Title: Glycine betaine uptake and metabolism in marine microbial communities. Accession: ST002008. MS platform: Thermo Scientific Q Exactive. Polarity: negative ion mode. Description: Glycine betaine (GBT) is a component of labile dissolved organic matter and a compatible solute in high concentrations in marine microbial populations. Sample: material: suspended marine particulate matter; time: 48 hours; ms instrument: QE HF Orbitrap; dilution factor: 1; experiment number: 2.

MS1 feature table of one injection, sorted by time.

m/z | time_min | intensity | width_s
239.1400 | 3.57 | 1.1e5 | 17
128.0091 | 3.59 | 1.3e5 | 34
60.8695 | 3.61 | 6.8e5 | 11
213.0118 | 3.62 | 4.1e5 | 18
137.0347 | 3.62 | 1.6e5 | 31
61.0269 | 3.64 | 2.9e5 | 38
186.0064 | 3.64 | 2.4e5 | 26
560.8767 | 3.64 | 1.7e5 | 8
141.0004 | 3.64 | 1.2e5 | 8
60.9749 | 3.65 | 1.6e5 | 8
100.0393 | 3.67 | 1.1e5 | 29
117.0184 | 3.67 | 8.1e4 | 7
249.9703 | 3.68 | 4.2e5 | 25
87.0076 | 3.70 | 2.0e5 | 36
102.0549 | 3.70 | 1.7e5 | 51
123.9010 | 3.70 | 1.1e5 | 13
132.0557 | 3.71 | 7.3e5 | 8
91.0290 | 3.71 | 6.0e5 | 4
120.0557 | 3.71 | 4.9e5 | 8
130.0400 | 3.71 | 4.0e5 | 10
105.0447 | 3.71 | 3.1e5 | 9
123.0553 | 3.71 | 3.0e5 | 9
60.9742 | 3.71 | 1.5e5 | 8
61.0272 | 3.73 | 3.4e5 | 13
61.0038 | 3.76 | 3.0e5 | 11
60.9566 | 3.76 | 3.0e5 | 38
188.9389 | 3.76 | 1.4e5 | 13
103.0390 | 3.76 | 1.2e5 | 14
87.0188 | 3.78 | 1.0e5 | 10
72.0079 | 3.79 | 1.2e5 | 18
96.9687 | 3.81 | 1.2e5 | 14
228.9318 | 3.82 | 2.0e5 | 50
357.0617 | 3.82 | 1.2e5 | 6
99.9247 | 3.84 | 1.2e5 | 15
92.0494 | 3.86 | 1.3e5 | 12
132.0558 | 3.87 | 4.7e5 | 7
120.0557 | 3.87 | 1.9e5 | 5
60.8694 | 3.89 | 7.3e5 | 5
92.0242 | 3.89 | 1.5e5 | 5
227.2015 | 3.89 | 1.4e5 | 28
215.8372 | 3.89 | 1.1e5 | 11
163.0617 | 3.92 | 1.5e5 | 4
81.0446 | 3.92 | 1.4e5 | 17
82.0287 | 3.93 | 1.8e5 | 5
141.0004 | 3.93 | 1.1e5 | 8
111.0553 | 3.93 | 1.1e5 | 8
61.0071 | 3.95 | 1.5e5 | 5
122.0237 | 3.95 | 9.0e4 | 7
211.8822 | 3.97 | 1.1e5 | 9
128.0091 | 3.97 | 9.6e4 | 6
61.9982 | 3.98 | 1.8e5 | 9
281.2487 | 3.98 | 1.3e5 | 8
61.0174 | 4.00 | 5.7e5 | 16
560.8762 | 4.00 | 1.2e5 | 10
137.9396 | 4.00 | 1.1e5 | 17
103.0390 | 4.01 | 1.1e5 | 13
114.9352 | 4.03 | 7.0e5 | 13
211.9464 | 4.03 | 6.8e5 | 26
210.9496 | 4.03 | 5.9e5 | 25
314.8102 | 4.03 | 1.5e5 | 9
273.0768 | 4.03 | 1.3e5 | 7
201.9059 | 4.03 | 9.1e4 | 8
186.9053 | 4.06 | 2.8e5 | 12
227.8885 | 4.07 | 2.6e5 | 13
62.9842 | 4.09 | 5.3e5 | 15
162.9131 | 4.09 | 2.7e5 | 13
251.8902 | 4.09 | 2.2e5 | 16
115.9197 | 4.11 | 4.5e5 | 15
316.9214 | 4.11 | 2.7e5 | 22
225.9266 | 4.11 | 1.8e5 | 13
124.9830 | 4.11 | 1.4e5 | 13
231.9435 | 4.12 | 3.3e5 | 19
253.8891 | 4.12 | 2.0e5 | 13
171.0668 | 4.14 | 1.9e5 | 8
213.0726 | 4.14 | 1.8e5 | 12
150.0665 | 4.14 | 1.3e5 | 8
249.8933 | 4.15 | 3.7e5 | 15
115.0390 | 4.15 | 3.1e5 | 42
194.0756 | 4.15 | 1.6e5 | 18
227.8864 | 4.17 | 2.3e5 | 9
401.8991 | 4.18 | 1.6e5 | 22
211.9520 | 4.18 | 1.3e5 | 19
222.8741 | 4.20 | 1.0e5 | 6
145.0511 | 4.22 | 3.0e5 | 4
141.0004 | 4.23 | 1.2e5 | 5
87.0188 | 4.25 | 1.4e5 | 8
92.0494 | 4.26 | 1.6e5 | 64
201.9057 | 4.26 | 8.5e4 | 6
128.0091 | 4.28 | 1.0e5 | 17
120.0557 | 4.29 | 7.4e5 | 6
105.0447 | 4.29 | 5.8e5 | 5
92.0242 | 4.29 | 4.1e5 | 6
163.0618 | 4.29 | 3.9e5 | 9
123.0553 | 4.29 | 3.2e5 | 14
95.0240 | 4.29 | 1.8e5 | 11
60.9749 | 4.29 | 1.5e5 | 7
227.8896 | 4.31 | 2.5e5 | 25
223.8722 | 4.31 | 1.7e5 | 8
61.9981 | 4.32 | 2.1e5 | 7
61.0088 | 4.34 | 2.0e5 | 26
111.0553 | 4.34 | 1.8e5 | 11
72.0079 | 4.34 | 1.6e5 | 6
221.8744 | 4.34 | 1.3e5 | 13
60.9783 | 4.36 | 2.1e5 | 14
137.9396 | 4.36 | 1.3e5 | 12
134.0463 | 4.36 | 1.1e5 | 8
61.0359 | 4.39 | 3.3e5 | 152
61.0271 | 4.39 | 2.6e5 | 21
281.2487 | 4.39 | 1.6e5 | 10
80.0105 | 4.39 | 1.3e5 | 23
60.9474 | 4.40 | 4.3e5 | 36
61.0368 | 4.40 | 1.8e5 | 14
61.0050 | 4.43 | 2.8e5 | 10
60.9573 | 4.43 | 2.7e5 | 19
63.9995 | 4.45 | 1.5e5 | 19
96.9589 | 4.47 | 8.8e4 | 6
84.9895 | 4.47 | 8.2e4 | 7
61.0269 | 4.50 | 2.9e5 | 14
132.0558 | 4.50 | 2.5e5 | 4
178.0805 | 4.54 | 2.2e5 | 32
61.9983 | 4.54 | 1.7e5 | 6
92.0243 | 4.54 | 1.2e5 | 8
60.8695 | 4.56 | 7.0e5 | 14
138.0188 | 4.56 | 1.4e5 | 14
60.9565 | 4.57 | 3.1e5 | 20
87.0076 | 4.57 | 1.7e5 | 38
123.0553 | 4.57 | 1.4e5 | 7
134.0351 | 4.57 | 1.4e5 | 8
141.0005 | 4.57 | 1.1e5 | 13
180.0897 | 4.59 | 2.9e5 | 35
154.0866 | 4.61 | 1.9e5 | 19
135.0967 | 4.61 | 8.7e4 | 8
72.0079 | 4.65 | 1.2e5 | 8
281.2489 | 4.65 | 1.1e5 | 7
99.9247 | 4.65 | 9.7e4 | 13
180.0936 | 4.67 | 5.1e5 | 30
256.2365 | 4.67 | 3.7e5 | 184
227.8845 | 4.67 | 2.4e5 | 39
137.9396 | 4.70 | 1.1e5 | 23
87.0189 | 4.72 | 1.2e5 | 24
134.9723 | 4.73 | 1.2e5 | 8
135.0966 | 4.73 | 1.1e5 | 16
157.0117 | 4.73 | 1.0e5 | 6
61.0022 | 4.75 | 5.5e5 | 9
61.0271 | 4.75 | 3.3e5 | 17
164.0346 | 4.75 | 2.2e5 | 18
311.1691 | 4.76 | 1.8e5 | 61
131.0704 | 4.79 | 8.6e4 | 4
78.9177 | 4.81 | 1.1e5 | 8
145.0510 | 4.83 | 3.6e5 | 6
136.0507 | 4.83 | 2.7e5 | 8
150.0665 | 4.83 | 1.5e5 | 8
159.0667 | 4.83 | 1.4e5 | 12
123.9011 | 4.83 | 1.4e5 | 28
111.0552 | 4.83 | 1.4e5 | 16
194.9054 | 4.84 | 4.1e5 | 71
60.9788 | 4.84 | 2.3e5 | 25
167.0569 | 4.84 | 8.8e4 | 7
130.0401 | 4.87 | 2.8e5 | 20
325.1847 | 4.87 | 1.2e5 | 4
60.9736 | 4.89 | 1.8e5 | 11
79.9562 | 4.90 | 2.6e5 | 23
68.0130 | 4.90 | 2.4e5 | 8
60.8695 | 4.92 | 6.3e5 | 7
96.9755 | 4.92 | 2.7e5 | 7
95.9790 | 4.92 | 2.4e5 | 64
93.9998 | 4.92 | 1.1e5 | 9
65.0133 | 4.95 | 2.6e5 | 9
114.0186 | 4.97 | 2.1e5 | 19
74.9895 | 4.98 | 2.5e5 | 12
134.0351 | 5.00 | 2.9e5 | 11
171.0668 | 5.00 | 2.1e5 | 8
148.0507 | 5.00 | 2.0e5 | 7
140.9854 | 5.00 | 1.7e5 | 25
110.0348 | 5.00 | 1.7e5 | 13
107.0240 | 5.00 | 1.5e5 | 14
122.9664 | 5.00 | 8.1e4 | 8
99.9247 | 5.01 | 1.5e5 | 7
162.9593 | 5.01 | 1.1e5 | 7
76.9688 | 5.03 | 3.8e5 | 240
325.1847 | 5.03 | 1.6e5 | 19
185.9696 | 5.06 | 2.5e5 | 31
239.1401 | 5.06 | 1.5e5 | 47
134.8937 | 5.06 | 1.0e5 | 25
227.8860 | 5.08 | 2.1e5 | 38
138.0187 | 5.08 | 1.5e5 | 20
210.0592 | 5.11 | 2.5e5 | 21
117.0183 | 5.11 | 1.1e5 | 13
560.8756 | 5.14 | 1.6e5 | 8
63.9995 | 5.17 | 1.4e5 | 12
336.3275 | 5.17 | 1.3e5 | 15
87.0188 | 5.17 | 1.0e5 | 13
184.9773 | 5.19 | 1.0e5 | 7
118.0400 | 5.20 | 3.1e5 | 15
239.1066 | 5.20 | 1.0e5 | 17
135.0496 | 5.22 | 1.0e5 | 17
261.0964 | 5.23 | 4.0e5 | 27
61.9978 | 5.23 | 3.4e5 | 13
92.0243 | 5.25 | 6.3e5 | 7
65.0133 | 5.25 | 6.1e5 | 9
120.0557 | 5.25 | 5.6e5 | 10
157.0150 | 5.25 | 5.5e5 | 208
145.0510 | 5.25 | 5.2e5 | 11
136.0506 | 5.25 | 4.9e5 | 8
121.0509 | 5.25 | 4.9e5 | 11
105.0447 | 5.25 | 4.6e5 | 7
133.0509 | 5.25 | 4.0e5 | 8
81.0446 | 5.25 | 3.7e5 | 13
148.0508 | 5.25 | 3.5e5 | 11
163.0615 | 5.25 | 3.2e5 | 14
123.0554 | 5.25 | 3.1e5 | 13
111.0553 | 5.25 | 3.1e5 | 12
122.0348 | 5.25 | 3.0e5 | 7
110.0348 | 5.25 | 3.0e5 | 10
171.0668 | 5.25 | 2.9e5 | 9
157.0512 | 5.25 | 2.8e5 | 9
147.0667 | 5.25 | 2.5e5 | 10
99.0188 | 5.25 | 2.4e5 | 11
124.0506 | 5.25 | 2.2e5 | 16
227.2015 | 5.25 | 2.0e5 | 40
74.0235 | 5.25 | 1.9e5 | 13
95.0239 | 5.25 | 1.8e5 | 16
186.0780 | 5.25 | 1.6e5 | 13
188.0929 | 5.25 | 1.2e5 | 8
61.0270 | 5.26 | 3.2e5 | 16
215.0739 | 5.26 | 2.6e5 | 22
72.0079 | 5.26 | 1.8e5 | 8
157.0116 | 5.26 | 1.2e5 | 6
150.0664 | 5.29 | 2.4e5 | 13
125.0346 | 5.29 | 1.8e5 | 7
281.2490 | 5.29 | 1.1e5 | 5
61.0368 | 5.32 | 1.8e5 | 7
280.2650 | 5.32 | 8.7e4 | 13
60.9742 | 5.34 | 1.3e5 | 5
60.8695 | 5.36 | 6.7e5 | 9
61.0056 | 5.36 | 1.6e5 | 6
129.0548 | 5.36 | 1.1e5 | 17
114.0186 | 5.37 | 2.1e5 | 12
325.1846 | 5.37 | 1.3e5 | 15
60.9570 | 5.43 | 2.6e5 | 20
228.9318 | 5.45 | 1.7e5 | 39
117.0183 | 5.45 | 8.8e4 | 7
102.0549 | 5.46 | 1.6e5 | 81
135.0434 | 5.46 | 1.0e5 | 13
227.8832 | 5.48 | 2.1e5 | 8
336.3277 | 5.48 | 1.1e5 | 6
122.9665 | 5.49 | 1.3e5 | 37
96.9589 | 5.49 | 1.1e5 | 9
199.0365 | 5.51 | 2.0e5 | 17
61.0097 | 5.53 | 2.3e5 | 28
60.9734 | 5.53 | 1.7e5 | 13
137.0373 | 5.53 | 1.1e5 | 8
281.2489 | 5.54 | 1.4e5 | 28
115.0754 | 5.56 | 4.9e5 | 335
63.9995 | 5.56 | 1.5e5 | 14
293.1763 | 5.57 | 3.4e5 | 81
137.9397 | 5.57 | 1.6e5 | 7
188.9389 | 5.60 | 1.7e5 | 33
157.0116 | 5.60 | 1.1e5 | 13
169.0976 | 5.60 | 8.4e4 | 8
134.8937 | 5.62 | 9.4e4 | 15
60.8695 | 5.63 | 5.4e5 | 7
92.0242 | 5.63 | 9.4e4 | 13
114.9352 | 5.66 | 6.9e5 | 101
60.9566 | 5.66 | 3.6e5 | 33
227.8816 | 5.66 | 2.3e5 | 38
87.0076 | 5.66 | 1.4e5 | 23
123.9011 | 5.66 | 1.2e5 | 15
162.9593 | 5.68 | 2.1e5 | 25
100.9845 | 5.71 | 2.4e5 | 60
80.0105 | 5.71 | 1.8e5 | 56
60.8695 | 5.74 | 6.8e5 | 10
61.0267 | 5.74 | 2.8e5 | 14
172.9573 | 5.74 | 1.5e5 | 28
72.9919 | 5.74 | 1.0e5 | 10
61.0094 | 5.78 | 1.3e5 | 9
128.0091 | 5.78 | 9.2e4 | 16
167.0570 | 5.78 | 9.0e4 | 5
92.0494 | 5.81 | 1.3e5 | 32
146.9651 | 5.81 | 1.3e5 | 33
227.8782 | 5.84 | 2.1e5 | 15
135.0656 | 5.84 | 1.2e5 | 9
96.9589 | 5.84 | 1.0e5 | 6
96.9763 | 5.85 | 1.6e5 | 66
115.0390 | 5.85 | 1.5e5 | 22
138.0187 | 5.85 | 1.4e5 | 53
473.2833 | 5.85 | 1.2e5 | 6
132.0558 | 5.87 | 6.5e5 | 4
121.0509 | 5.87 | 5.1e5 | 3
91.0290 | 5.87 | 4.5e5 | 4
145.0510 | 5.87 | 4.3e5 | 5
130.0400 | 5.87 | 4.3e5 | 6
105.0447 | 5.87 | 4.0e5 | 7
120.0557 | 5.87 | 3.7e5 | 6
148.0508 | 5.87 | 2.5e5 | 7
118.0400 | 5.87 | 2.4e5 | 5
124.0505 | 5.87 | 1.7e5 | 11
87.0188 | 5.87 | 1.3e5 | 33
239.1064 | 5.87 | 1.1e5 | 13
122.9665 | 5.88 | 1.2e5 | 8
172.0067 | 5.90 | 2.5e5 | 29
138.0663 | 5.90 | 9.7e4 | 6
134.0351 | 5.93 | 1.7e5 | 17
172.9573 | 5.98 | 1.3e5 | 14
100.0393 | 5.98 | 9.5e4 | 14
87.0076 | 5.99 | 1.6e5 | 16
126.9969 | 6.01 | 4.6e5 | 9
61.0359 | 6.01 | 3.5e5 | 19
325.1847 | 6.01 | 1.5e5 | 7
238.1278 | 6.01 | 1.3e5 | 5
239.1129 | 6.01 | 7.8e4 | 6
243.0622 | 6.02 | 1.8e5 | 26
114.9351 | 6.04 | 6.4e5 | 12
111.0189 | 6.04 | 2.4e5 | 28
109.0396 | 6.05 | 7.4e5 | 4
68.0130 | 6.05 | 3.0e5 | 11
107.0433 | 6.05 | 2.5e5 | 6
136.0507 | 6.05 | 2.4e5 | 10
99.0188 | 6.05 | 2.2e5 | 12
81.0446 | 6.05 | 1.9e5 | 47
227.8787 | 6.05 | 1.9e5 | 24
105.0446 | 6.05 | 1.8e5 | 8
74.0235 | 6.05 | 1.8e5 | 9
95.0240 | 6.05 | 1.6e5 | 36
96.0080 | 6.05 | 1.1e5 | 6
560.8764 | 6.07 | 2.2e5 | 28
336.3275 | 6.07 | 1.5e5 | 25
61.0174 | 6.11 | 6.9e5 | 12
115.0389 | 6.11 | 1.3e5 | 21
79.9561 | 6.14 | 2.0e5 | 29
111.0553 | 6.14 | 1.4e5 | 30
117.0546 | 6.16 | 8.2e4 | 17
60.9744 | 6.19 | 1.2e5 | 9
126.9861 | 6.20 | 4.2e5 | 33
63.9995 | 6.20 | 1.6e5 | 24
325.1847 | 6.20 | 1.2e5 | 9
101.0233 | 6.20 | 1.0e5 | 10
156.1022 | 6.22 | 9.6e4 | 19
60.8695 | 6.23 | 5.2e5 | 5
146.9725 | 6.23 | 1.7e5 | 29
106.9797 | 6.23 | 1.7e5 | 22
171.0667 | 6.23 | 1.7e5 | 16
117.0183 | 6.23 | 9.9e4 | 27
144.9568 | 6.27 | 8.2e4 | 9
61.0268 | 6.28 | 2.8e5 | 14
61.0038 | 6.30 | 2.8e5 | 13
125.9938 | 6.30 | 2.1e5 | 19
123.9011 | 6.30 | 1.1e5 | 16
209.9686 | 6.31 | 1.3e5 | 32
92.0494 | 6.33 | 1.7e5 | 39
239.1400 | 6.33 | 1.5e5 | 70
186.0780 | 6.36 | 1.2e5 | 11
281.2488 | 6.37 | 1.1e5 | 21
126.9970 | 6.39 | 7.1e5 | 7
132.0557 | 6.39 | 5.6e5 | 5
91.0291 | 6.39 | 5.1e5 | 6
145.0510 | 6.39 | 4.6e5 | 8
92.0242 | 6.39 | 3.7e5 | 8
65.0134 | 6.39 | 3.6e5 | 7
120.0557 | 6.39 | 3.2e5 | 12
68.0130 | 6.39 | 2.9e5 | 6
121.0509 | 6.39 | 2.8e5 | 6
130.0401 | 6.39 | 2.6e5 | 4
105.0447 | 6.39 | 2.5e5 | 12
134.0350 | 6.39 | 2.4e5 | 5
148.0507 | 6.39 | 2.2e5 | 5
124.0506 | 6.39 | 1.9e5 | 6
123.0553 | 6.39 | 1.9e5 | 20
163.0617 | 6.39 | 1.9e5 | 14
159.0668 | 6.39 | 1.7e5 | 10
122.0349 | 6.39 | 1.6e5 | 10
150.0665 | 6.39 | 1.5e5 | 12
133.0510 | 6.39 | 1.3e5 | 11
86.0236 | 6.40 | 3.0e5 | 13
60.9573 | 6.42 | 2.4e5 | 5
164.0345 | 6.42 | 1.9e5 | 25
161.0454 | 6.42 | 8.5e4 | 7
284.2680 | 6.44 | 3.6e5 | 237
172.9572 | 6.44 | 1.0e5 | 7
61.0174 | 6.45 | 5.0e5 | 7
137.9395 | 6.47 | 1.5e5 | 19
336.3275 | 6.47 | 1.4e5 | 22
171.0669 | 6.48 | 2.1e5 | 5
61.9982 | 6.48 | 1.9e5 | 17
132.0557 | 6.50 | 4.8e5 | 5
60.9737 | 6.50 | 1.5e5 | 19
325.1846 | 6.51 | 1.7e5 | 11
560.8761 | 6.51 | 1.1e5 | 7
114.9352 | 6.53 | 6.8e5 | 71
311.1690 | 6.53 | 1.7e5 | 50
87.0188 | 6.53 | 1.4e5 | 25
106.9797 | 6.54 | 1.5e5 | 7
102.0549 | 6.59 | 1.3e5 | 18
82.0286 | 6.61 | 1.4e5 | 5
81.0446 | 6.61 | 1.2e5 | 6
126.9971 | 6.62 | 3.8e5 | 10
214.0809 | 6.62 | 2.0e5 | 4
135.9442 | 6.65 | 3.4e5 | 170
227.8789 | 6.67 | 1.8e5 | 19
170.1179 | 6.67 | 1.1e5 | 10
